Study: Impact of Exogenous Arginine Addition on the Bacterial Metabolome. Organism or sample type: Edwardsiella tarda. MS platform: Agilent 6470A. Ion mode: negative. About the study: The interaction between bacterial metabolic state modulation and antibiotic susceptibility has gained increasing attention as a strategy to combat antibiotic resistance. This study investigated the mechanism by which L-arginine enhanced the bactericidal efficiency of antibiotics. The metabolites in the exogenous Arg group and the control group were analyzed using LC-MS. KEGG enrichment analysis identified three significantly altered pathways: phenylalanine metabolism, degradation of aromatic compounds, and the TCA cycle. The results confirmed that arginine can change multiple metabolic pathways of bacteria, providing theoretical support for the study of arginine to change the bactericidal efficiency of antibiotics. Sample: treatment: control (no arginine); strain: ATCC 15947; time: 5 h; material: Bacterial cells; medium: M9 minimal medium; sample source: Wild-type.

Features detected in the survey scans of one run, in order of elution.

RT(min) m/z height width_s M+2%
5.62 285.063 1.5e6 4 -
5.62 362.951 1.4e6 5 -
5.62 119.049 1.1e6 4 -
5.62 536.182 1.0e6 4 -
5.62 289.023 1.0e6 4 -
5.62 195.065 8.2e5 3 -
5.62 703.887 6.7e5 4 -
5.62 185.081 6.0e5 16 -
5.62 227.003 5.4e5 3 -
5.63 144.922 4.4e6 38 -
5.63 250.994 4.2e6 12 -
5.63 233.003 2.1e6 44 -
5.63 231.027 1.7e6 6 -
5.63 207.012 1.2e6 4 -
5.63 171.102 1.0e6 5 -
5.63 341.935 8.7e5 4 -
5.63 477.234 8.6e5 4 -
5.63 226.006 8.6e5 5 -
5.63 773.362 6.9e5 3 -
5.64 415.219 4.8e6 5 -
5.64 358.198 4.7e6 5 -
5.64 162.997 4.1e6 17 -
5.64 411.261 2.0e6 6 -
5.64 271.021 1.9e6 30 -
5.64 355.117 1.9e6 5 -
5.64 154.013 1.4e6 6 -
5.64 251.014 1.4e6 25 -
5.64 159.006 1.3e6 19 -
5.64 380.180 1.2e6 5 -
5.64 195.007 1.2e6 26 -
5.64 437.201 9.5e5 4 -
5.64 406.198 8.2e5 4 -
5.64 376.967 6.1e5 3 -
5.64 407.108 5.7e5 3 -
5.65 223.019 2.8e6 34 -
5.65 342.239 2.2e6 7 -
5.65 441.271 1.8e6 5 -
5.65 734.338 1.4e6 5 -
5.65 164.034 1.4e6 7 -
5.65 171.065 9.5e5 6 -
5.66 339.121 3.6e6 6 -
5.66 508.313 1.5e6 4 -
5.66 234.983 1.5e6 7 -
5.66 313.031 1.1e6 38 -
5.66 380.148 1.0e6 4 -
5.66 422.119 8.5e5 5 -
5.66 631.219 8.1e5 3 -
5.66 544.299 6.7e5 3 -
5.66 232.022 6.1e5 3 -
5.66 671.379 6.1e5 3 -
5.67 155.070 1.9e6 5 -
5.67 181.050 1.7e6 4 -
5.67 158.081 1.7e6 5 -
5.67 484.256 1.3e6 4 -
5.67 322.977 9.9e5 10 -
5.67 154.062 8.7e5 4 -
5.67 187.038 7.6e5 19 -
5.67 763.343 7.5e5 2 -
5.67 583.297 7.4e5 2 -
5.67 166.022 7.1e5 2 -
5.67 136.039 6.4e5 5 -
5.68 217.011 4.0e6 4 -
5.68 719.290 3.4e6 4 -
5.68 188.997 2.8e6 28 -
5.68 299.014 2.6e6 65 -
5.68 459.246 2.2e6 5 -
5.68 146.986 2.1e6 58 -
5.68 239.014 1.3e6 41 -
5.68 264.087 1.2e6 4 -
5.68 118.028 1.2e6 5 -
5.68 431.193 1.0e6 4 -
5.68 662.316 9.1e5 4 -
5.68 225.897 8.7e5 43 -
5.68 522.235 8.4e5 3 -
5.68 199.097 6.9e5 5 -
5.68 604.262 6.8e5 2 -
5.68 804.869 5.7e5 2 -
5.68 496.313 5.4e5 2 -
5.69 580.296 5.1e6 4 -
5.69 329.124 5.0e6 4 -
5.69 283.118 2.6e6 4 -
5.69 615.336 2.4e6 4 -
5.69 174.997 2.3e6 19 -
5.69 502.267 1.0e6 3 -
5.69 1084.060 8.9e5 2 -
5.69 692.306 8.5e5 3 -
5.69 648.284 8.3e5 2 -
5.69 843.427 7.7e5 2 -
5.69 445.245 7.7e5 8 -
5.69 274.020 7.1e5 13 -
5.69 207.008 7.1e5 2 -
5.69 871.459 6.6e5 2 -
5.70 672.336 5.2e6 4 -
5.70 280.952 4.1e6 4 -
5.70 375.130 3.1e6 7 -
5.70 392.182 2.6e6 5 -
5.70 243.088 2.2e6 5 -
5.70 421.136 1.5e6 4 -
5.70 695.332 1.4e6 4 -
5.70 475.255 1.3e6 4 -
5.70 590.320 1.2e6 4 -
5.70 694.318 1.2e6 3 -
5.70 542.319 1.1e6 8 -
5.70 658.240 7.3e5 2 -
5.70 221.023 6.2e5 16 -
5.71 257.005 3.1e6 33 -
5.71 439.292 1.9e6 5 -
5.71 340.187 1.1e6 7 -
5.71 332.125 9.1e5 4 -
5.71 351.121 9.0e5 4 -
5.71 219.008 8.3e5 34 -
5.71 187.060 6.5e5 3 -
5.71 414.164 6.0e5 2 -
5.72 179.034 4.1e6 4 -
5.72 195.063 3.6e6 4 -
5.72 235.061 2.0e6 4 -
5.72 333.056 1.2e6 4 -
5.72 206.081 1.1e6 4 -
5.72 159.044 9.5e5 2 -
5.72 457.266 9.1e5 5 -
5.72 231.123 8.6e5 5 -
5.72 263.051 8.4e5 2 -
5.72 356.255 6.5e5 2 -
5.73 645.304 2.2e6 7 -
5.73 302.991 1.7e6 22 -
5.73 367.066 1.0e6 3 -
5.73 383.034 7.5e5 21 -
5.73 240.085 7.3e5 7 -
5.73 859.925 7.0e5 2 -
5.73 155.011 6.8e5 19 -
5.74 255.026 3.4e6 17 -
5.74 236.979 2.8e6 10 -
5.74 866.359 2.5e6 4 -
5.74 471.282 2.2e6 5 -
5.74 345.118 1.5e6 4 -
5.74 1076.062 1.4e6 4 -
5.74 498.329 1.3e6 4 -
5.74 225.074 9.6e5 4 -
5.74 496.937 9.5e5 23 -
5.74 601.299 9.1e5 3 -
5.74 267.046 8.4e5 4 -
5.74 815.454 7.1e5 3 -
5.74 441.308 6.9e5 3 -
5.74 332.981 5.7e5 7 -
5.75 119.049 5.5e6 4 -
5.75 147.044 4.0e6 4 -
5.75 274.995 3.7e6 48 -
5.75 154.991 3.1e6 29 -
5.75 331.021 2.7e6 44 -
5.75 207.004 2.3e6 19 -
5.75 248.999 1.8e6 36 -
5.75 169.007 1.8e6 23 -
5.75 301.030 1.4e6 4 -
5.75 205.028 1.3e6 32 -
5.75 132.989 1.1e6 51 -
5.75 246.983 9.6e5 20 -
5.75 166.013 8.4e5 3 -
5.75 137.001 7.9e5 22 -
5.75 161.002 7.5e5 28 -
5.75 253.030 7.2e5 24 -
5.75 473.276 7.1e5 5 -
5.75 149.001 5.4e5 25 -
5.76 231.027 2.0e6 4 -
5.76 202.109 1.7e6 4 -
5.76 696.394 1.2e6 4 -
5.76 215.013 1.0e6 40 -
5.76 261.134 6.4e5 2 -
5.77 273.035 5.3e6 4 -
5.77 341.023 1.9e6 5 -
5.77 327.988 1.3e6 4 -
5.77 198.982 1.3e6 21 -
5.77 284.981 1.2e6 17 -
5.77 567.350 1.2e6 4 -
5.77 538.360 8.7e5 2 -
5.77 245.024 5.9e5 22 -
5.78 283.083 4.7e6 4 -
5.78 170.986 4.3e6 23 -
5.78 317.004 4.0e6 63 -
5.78 301.010 3.7e6 44 -
5.78 114.933 3.0e6 132 -
5.78 200.128 2.4e6 4 -
5.78 232.097 2.0e6 5 -
5.78 228.993 2.0e6 10 -
5.78 359.124 1.8e6 4 -
5.78 164.034 1.4e6 4 -
5.78 159.101 1.3e6 5 -
5.78 115.075 1.3e6 4 -
5.78 201.076 1.2e6 4 -
5.78 103.919 1.1e6 53 -
5.78 205.047 7.9e5 2 -
5.78 314.008 7.8e5 2 -
5.78 177.956 6.2e5 19 -
5.78 185.081 5.7e5 2 -
5.79 363.027 2.0e6 42 -
5.79 684.336 1.7e6 4 -
5.79 128.996 1.4e6 59 -
5.79 271.075 9.6e5 2 -
5.79 189.076 7.4e5 4 -
5.79 137.023 5.7e5 4 -
5.80 349.011 3.7e6 49 -
5.80 436.970 2.4e6 11 -
5.80 482.975 1.3e6 4 -
5.80 135.005 1.0e6 24 -
5.80 181.050 7.8e5 3 -
5.80 239.096 6.6e5 13 -
5.81 225.007 4.1e6 5 -
5.81 453.308 2.2e6 5 -
5.81 227.092 1.5e6 4 -
5.81 519.281 1.0e6 3 -
5.81 338.874 7.6e5 18 -
5.81 195.066 6.9e5 2 -
5.82 230.082 4.7e6 4 -
5.82 303.026 1.8e6 32 -
5.82 302.984 1.6e6 7 -
5.82 192.928 1.6e6 70 -
5.82 289.934 1.2e6 42 -
5.82 219.951 1.2e6 53 -
5.82 847.919 1.1e6 3 -
5.82 298.069 9.4e5 2 -
5.82 260.004 9.1e5 16 -
5.82 303.913 6.1e5 40 -
5.82 326.903 5.9e5 7 -
5.82 252.903 5.8e5 7 -
5.83 127.075 5.1e6 4 -
5.83 280.952 4.6e6 4 -
5.83 286.994 4.1e6 56 -
5.83 570.350 3.5e6 4 -
5.83 202.993 2.9e6 38 -
5.83 261.036 2.4e6 7 -
5.83 239.053 2.3e6 4 -
5.83 191.013 1.8e6 38 -
5.83 211.917 1.2e6 52 -
5.83 641.388 1.1e6 5 -
5.83 345.037 1.0e6 29 -
5.83 239.902 9.9e5 46 -
5.83 487.292 8.6e5 2 -
5.83 452.922 7.8e5 4 -
5.83 238.931 7.2e5 12 -
5.83 132.866 7.2e5 11 -
5.83 310.001 6.8e5 4 -
5.84 135.044 3.5e6 4 -
5.84 177.055 2.4e6 5 -
5.84 190.992 2.0e6 34 -
5.84 329.022 1.6e6 35 -
5.84 231.931 1.4e6 66 -
5.84 193.951 1.2e6 72 -
5.84 352.853 1.0e6 35 -
5.84 620.293 1.0e6 3 -
5.84 146.937 9.4e5 30 -
5.84 328.903 8.4e5 14 -
5.84 277.030 5.8e5 13 -
5.85 210.999 3.0e6 23 -
5.85 190.927 2.9e6 43 -
5.85 287.032 2.6e6 23 -
5.85 178.992 2.5e6 27 -
5.85 198.998 2.3e6 21 -
5.85 283.020 2.1e6 32 -
5.85 253.010 1.9e6 40 -
5.85 236.090 1.8e6 4 -
5.85 173.925 1.8e6 18 -
5.85 118.926 1.6e6 135 -
5.85 215.032 1.1e6 3 -
5.85 147.005 1.0e6 30 -
5.85 269.041 9.1e5 23 -
5.85 219.044 9.0e5 17 -
5.85 365.887 8.1e5 16 -
5.85 187.018 7.8e5 27 -
5.85 210.982 7.5e5 33 -
5.85 112.962 7.3e5 8 -
5.85 194.923 6.4e5 29 -
5.86 343.139 3.2e6 4 -
5.86 1075.060 2.6e6 4 -
5.86 197.002 2.4e6 49 -
5.86 152.996 2.3e6 43 -
5.86 297.134 1.8e6 4 -
5.86 151.039 1.5e6 4 -
5.86 461.204 1.4e6 4 -
5.86 137.034 1.2e6 4 -
5.86 149.060 1.0e6 2 -
5.86 133.922 9.7e5 31 -
5.86 243.123 7.3e5 3 -
5.86 104.953 6.1e5 5 -
5.87 289.010 3.8e6 44 -
5.87 221.003 1.9e6 39 -
5.88 319.001 5.2e6 44 -
5.88 225.061 2.5e6 4 -
5.88 271.067 1.5e6 3 -
5.88 108.020 1.4e6 3 -
5.88 193.008 1.3e6 19 -
5.88 245.139 1.3e6 5 -
5.88 168.029 1.0e6 2 -
5.88 1086.552 9.9e5 4 -
5.88 166.013 9.1e5 3 -
5.88 286.976 7.6e5 8 -
5.88 373.031 7.0e5 22 -
5.89 377.047 3.9e6 4 -
5.89 748.817 2.3e6 3 -
5.89 345.053 1.8e6 4 -
5.89 380.157 1.4e6 3 -
5.89 155.070 1.4e6 4 -
5.89 332.020 1.0e6 2 -
5.89 179.011 9.8e5 40 -
5.89 284.974 9.7e5 5 -
5.89 211.018 9.5e5 34 -
5.89 299.032 9.4e5 9 -
5.89 359.992 9.0e5 4 -
5.89 413.042 8.8e5 3 -
5.90 173.081 4.8e6 4 -
5.90 277.066 4.4e6 4 -
5.90 333.017 4.2e6 33 -
5.90 125.096 2.9e6 4 -
5.90 886.448 1.4e6 4 -
5.90 201.112 1.1e6 2 -
5.90 271.050 1.0e6 2 -
5.90 378.002 9.4e5 3 -
5.90 203.012 8.6e5 35 -
5.90 151.000 7.9e5 4 -
5.90 352.011 7.6e5 10 -
5.90 409.049 7.1e5 6 -
5.90 485.025 6.2e5 3 -
5.90 296.980 5.9e5 14 -
5.91 205.008 2.5e6 16 -
5.91 219.004 2.3e6 28 -
5.91 164.996 1.9e6 40 -
5.91 166.991 1.7e6 32 -
5.91 185.002 1.4e6 37 -
5.91 227.012 1.3e6 28 -
5.91 200.997 1.3e6 61 -
5.91 411.189 1.2e6 6 -
5.91 173.024 1.0e6 3 -
5.91 649.430 8.9e5 2 -
5.92 248.979 3.6e6 6 -
5.92 220.983 3.2e6 39 -
5.92 348.050 2.2e6 4 -
5.92 315.027 2.0e6 35 -
5.92 395.033 1.6e6 39 -
5.92 375.026 1.4e6 51 -
5.92 259.019 1.0e6 29 -
5.92 140.994 8.9e5 31 -
5.92 267.025 8.6e5 29 -
5.93 203.128 5.4e6 4 -
5.93 271.116 5.4e6 4 -
5.93 189.016 4.4e6 4 -
5.93 671.399 4.2e6 4 -
5.93 321.017 3.9e6 37 -
5.93 334.995 3.6e6 65 -
5.93 208.095 3.4e6 5 -
5.93 214.993 3.4e6 38 -
5.93 234.999 2.8e6 36 -
5.93 339.103 2.0e6 4 -
5.93 193.084 1.9e6 4 -
5.93 335.033 1.8e6 33 -
5.93 307.077 1.8e6 4 -
5.93 260.980 1.5e6 7 -
5.93 237.035 1.5e6 29 -
5.93 427.040 1.4e6 42 -
5.93 217.042 1.3e6 3 -
5.93 225.113 1.3e6 4 -
5.93 428.205 1.2e6 7 -
5.93 693.381 1.1e6 3 -
5.93 213.014 1.1e6 32 -
5.93 217.107 9.0e5 2 -
5.93 322.977 8.8e5 11 -
5.93 201.013 8.0e5 7 -
5.93 122.031 7.8e5 3 -
5.93 456.994 7.4e5 7 -
5.93 116.951 6.7e5 27 -
5.94 367.002 3.7e6 55 -
5.94 231.004 3.3e6 24 -
5.94 381.017 3.3e6 53 -
5.94 271.001 3.2e6 32 -
5.94 178.050 3.1e6 4 -
5.94 322.088 2.2e6 6 -
5.94 319.038 2.1e6 24 -
5.94 280.041 1.6e6 4 -
5.94 347.032 1.5e6 32 -
5.94 173.002 1.4e6 49 -
5.94 183.102 1.1e6 4 -
5.94 317.042 6.9e5 14 -
5.95 212.053 4.9e6 4 -
5.95 137.060 3.8e6 4 -
5.95 304.986 3.2e6 40 -
5.95 288.991 2.8e6 35 -
5.95 265.010 2.2e6 42 -
5.95 277.009 2.1e6 38 -
5.95 331.036 2.0e6 7 -
5.95 227.074 1.9e6 4 -
5.95 256.059 1.5e6 4 -
5.95 237.015 1.1e6 35 -
5.95 224.979 8.8e5 4 -
5.95 279.025 7.4e5 25 -
5.95 311.031 6.2e5 3 -
5.96 212.997 2.7e6 41 -
5.96 260.996 2.7e6 30 -
5.96 285.016 1.9e6 41 -
5.96 243.005 1.5e6 37 -
5.96 282.132 1.5e6 4 -
5.96 295.019 1.3e6 50 -
5.96 173.117 1.0e6 2 -
5.96 113.007 6.3e5 26 -
